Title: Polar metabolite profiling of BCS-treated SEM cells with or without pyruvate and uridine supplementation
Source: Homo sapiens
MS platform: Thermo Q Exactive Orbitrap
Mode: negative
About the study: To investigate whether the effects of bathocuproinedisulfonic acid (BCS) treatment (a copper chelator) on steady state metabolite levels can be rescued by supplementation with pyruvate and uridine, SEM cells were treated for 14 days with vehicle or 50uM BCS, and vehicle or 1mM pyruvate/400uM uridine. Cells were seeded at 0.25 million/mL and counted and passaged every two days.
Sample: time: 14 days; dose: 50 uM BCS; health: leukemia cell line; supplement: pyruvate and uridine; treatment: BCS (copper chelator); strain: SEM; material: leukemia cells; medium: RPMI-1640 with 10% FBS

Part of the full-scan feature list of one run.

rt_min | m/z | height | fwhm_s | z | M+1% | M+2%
1.77 | 861.556 | 4.6e5 | 9 | 1 | 58 | -
1.77 | 393.769 | 4.2e5 | 6 | 2 | 50 | -
1.77 | 265.148 | 3.8e5 | 10 | - | - | -
1.77 | 282.280 | 2.8e5 | 4 | - | - | -
1.77 | 776.561 | 2.7e5 | 9 | - | - | -
1.77 | 87.619 | 2.5e5 | 6 | - | - | -
1.77 | 913.584 | 2.2e5 | 6 | - | - | -
1.77 | 98.509 | 1.9e5 | 6 | - | - | -
1.77 | 87.618 | 8.0e4 | 6 | - | - | -
1.77 | 462.257 | 7.3e4 | 4 | - | - | -
1.79 | 312.291 | 1.1e6 | 7 | - | - | -
1.79 | 323.169 | 4.3e5 | 8 | - | - | -
1.79 | 328.286 | 3.0e5 | 5 | - | - | -
1.80 | 284.259 | 1.3e6 | 5 | 1 | 18 | -
1.80 | 750.549 | 1.1e6 | 12 | 1 | 42 | -
1.80 | 764.530 | 9.8e5 | 10 | 1 | 55 | -
1.80 | 183.011 | 8.9e5 | 9 | - | - | -
1.80 | 749.194 | 7.2e5 | 9 | - | - | -
1.80 | 748.531 | 5.7e5 | 9 | - | - | -
1.80 | 722.516 | 5.6e5 | 7 | - | - | -
1.80 | 339.164 | 2.6e5 | 5 | - | - | -
1.80 | 298.943 | 2.0e5 | 4 | - | - | -
1.82 | 735.175 | 1.4e6 | 9 | 1 | 40 | -
1.82 | 721.160 | 9.0e5 | 7 | - | - | -
1.82 | 870.592 | 8.5e5 | 18 | - | - | -
1.82 | 742.542 | 7.3e5 | 18 | - | - | -
1.82 | 94.114 | 6.5e5 | 4 | - | - | -
1.82 | 313.175 | 6.4e5 | 9 | - | - | -
1.82 | 743.545 | 6.1e5 | 13 | - | - | -
1.82 | 154.984 | 2.9e5 | 13 | - | - | -
1.82 | 288.016 | 2.4e5 | 9 | - | - | -
1.84 | 447.135 | 8.1e5 | 8 | - | - | -
1.84 | 269.248 | 4.4e5 | 6 | - | - | -
1.84 | 327.163 | 3.1e5 | 7 | - | - | -
1.84 | 275.979 | 1.3e6 | 8 | - | - | -
1.84 | 423.229 | 8.9e5 | 5 | - | - | -
1.84 | 305.019 | 8.5e5 | 7 | - | - | -
1.84 | 426.989 | 7.8e5 | 10 | - | - | -
1.84 | 105.751 | 7.4e5 | 9 | - | - | -
1.84 | 382.999 | 7.4e5 | 9 | - | - | -
1.84 | 185.969 | 6.4e5 | 10 | - | - | -
1.84 | 309.153 | 6.0e5 | 9 | - | - | -
1.84 | 179.017 | 5.8e5 | 9 | - | - | -
1.84 | 289.024 | 5.4e5 | 6 | - | - | -
1.84 | 108.003 | 4.8e5 | 9 | - | - | -
1.84 | 842.562 | 4.8e5 | 15 | - | - | -
1.84 | 337.012 | 4.6e5 | 9 | - | - | -
1.84 | 229.017 | 4.5e5 | 8 | - | - | -
1.84 | 241.217 | 4.5e5 | 8 | - | - | -
1.84 | 878.978 | 3.9e5 | 6 | - | - | -
1.84 | 289.980 | 3.6e5 | 7 | - | - | -
1.84 | 869.580 | 3.5e5 | 15 | - | - | -
1.84 | 485.992 | 3.1e5 | 10 | - | - | -
1.84 | 210.041 | 3.1e5 | 16 | - | - | -
1.84 | 341.180 | 3.0e5 | 6 | - | - | -
1.84 | 168.984 | 2.7e5 | 10 | - | - | -
1.84 | 229.986 | 2.7e5 | 5 | - | - | -
1.84 | 106.995 | 2.2e5 | 7 | - | - | -
1.84 | 94.995 | 1.9e5 | 6 | - | - | -
1.84 | 235.170 | 1.8e5 | 15 | - | - | -
1.86 | 336.327 | 1.4e6 | 7 | 1 | 25 | -
1.86 | 420.033 | 6.9e5 | 10 | - | - | -
1.86 | 225.010 | 3.3e5 | 7 | - | - | -
1.86 | 313.148 | 2.0e5 | 10 | - | - | -
1.87 | 391.024 | 1.2e6 | 8 | - | - | -
1.87 | 224.002 | 1.1e6 | 7 | - | - | -
1.87 | 227.202 | 1.1e6 | 9 | - | - | -
1.87 | 259.984 | 9.1e5 | 10 | - | - | -
1.87 | 744.558 | 8.2e5 | 35 | - | - | -
1.87 | 151.981 | 7.8e5 | 12 | - | - | -
1.87 | 422.766 | 7.5e5 | 5 | - | - | -
1.87 | 94.753 | 7.4e5 | 9 | - | - | -
1.87 | 168.966 | 7.1e5 | 9 | - | - | -
1.87 | 336.012 | 7.0e5 | 9 | - | - | -
1.87 | 363.978 | 6.6e5 | 6 | - | - | -
1.87 | 281.249 | 6.5e5 | 12 | - | - | -
1.87 | 257.990 | 6.5e5 | 10 | - | - | -
1.87 | 366.982 | 6.0e5 | 8 | - | - | -
1.87 | 818.560 | 5.8e5 | 15 | - | - | -
1.87 | 123.999 | 4.5e5 | 12 | - | - | -
1.87 | 295.137 | 4.2e5 | 8 | - | - | -
1.87 | 871.595 | 3.9e5 | 16 | - | - | -
1.87 | 279.160 | 3.3e5 | 8 | - | - | -
1.87 | 341.061 | 2.4e5 | 7 | - | - | -
1.87 | 316.011 | 2.2e5 | 8 | - | - | -
1.89 | 426.998 | 7.7e5 | 9 | - | - | -
1.89 | 365.990 | 7.5e5 | 10 | - | - | -
1.89 | 239.129 | 4.6e5 | 7 | - | - | -
1.89 | 290.990 | 4.5e5 | 9 | - | - | -
1.89 | 506.978 | 3.1e5 | 8 | - | - | -
1.89 | 846.593 | 1.2e6 | 19 | 1 | 58 | -
1.89 | 798.254 | 1.1e6 | 7 | - | - | -
1.89 | 848.609 | 8.5e5 | 25 | - | - | -
1.89 | 422.958 | 7.9e5 | 9 | - | - | -
1.89 | 212.002 | 7.8e5 | 12 | - | - | -
1.89 | 868.577 | 6.9e5 | 13 | - | - | -
1.89 | 832.987 | 4.7e5 | 7 | - | - | -
1.89 | 269.212 | 3.8e5 | 8 | - | - | -
1.89 | 277.990 | 3.1e5 | 9 | - | - | -
1.89 | 395.165 | 2.3e5 | 9 | - | - | -
